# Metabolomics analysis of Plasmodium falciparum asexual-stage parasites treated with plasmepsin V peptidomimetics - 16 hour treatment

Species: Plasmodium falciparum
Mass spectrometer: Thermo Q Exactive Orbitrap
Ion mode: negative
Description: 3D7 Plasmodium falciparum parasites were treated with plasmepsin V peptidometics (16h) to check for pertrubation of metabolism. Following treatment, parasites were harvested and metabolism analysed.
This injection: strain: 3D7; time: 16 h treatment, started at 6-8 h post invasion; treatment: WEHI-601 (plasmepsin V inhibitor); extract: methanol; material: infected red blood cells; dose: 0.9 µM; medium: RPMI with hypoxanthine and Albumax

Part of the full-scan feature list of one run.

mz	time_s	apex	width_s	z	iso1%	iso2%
228.889	285	1.2e5	5	-	-	-
100.993	285	9.3e4	10	-	-	-
186.972	286	1.7e5	97	-	-	-
303.909	286	1.5e5	7	-	-	-
741.527	286	1.2e5	14	-	-	-
377.983	286	9.0e4	9	-	-	-
359.125	287	1.4e5	12	-	-	-
192.030	287	8.5e4	14	-	-	-
188.925	288	1.9e5	82	-	-	-
190.054	288	1.9e5	19	-	-	-
122.958	288	1.2e5	21	-	-	-
146.980	288	1.1e5	18	-	-	-
228.913	288	9.9e4	4	-	-	-
334.919	288	7.9e4	15	-	-	-
507.836	289	2.0e5	31	-	-	-
123.971	290	2.2e5	99	-	-	-
250.036	291	9.8e4	16	-	-	-
746.511	291	7.8e4	8	-	-	-
753.562	291	7.8e4	10	-	-	-
621.816	291	7.7e4	12	-	-	-
206.930	291	7.1e4	10	-	-	-
188.922	292	2.2e5	96	-	-	-
188.908	292	1.7e5	19	-	-	-
188.967	293	2.1e5	11	-	-	-
313.918	293	2.1e5	83	-	-	-
100.997	293	1.3e5	7	-	-	-
188.917	293	1.3e5	12	-	-	-
122.982	293	1.2e5	11	-	-	-
775.550	293	8.1e4	7	-	-	-
267.114	294	2.0e5	32	-	-	-
368.384	294	2.0e5	20	-	-	-
728.562	294	1.5e5	7	-	-	-
314.919	294	1.4e5	54	-	-	-
294.938	294	1.0e5	51	-	-	-
128.035	295	7.3e4	9	-	-	-
171.139	296	9.2e4	5	-	-	-
290.029	296	8.9e4	8	-	-	-
122.000	296	7.8e4	10	-	-	-
780.589	296	7.3e4	8	-	-	-
336.899	296	3.0e5	110	-	-	-
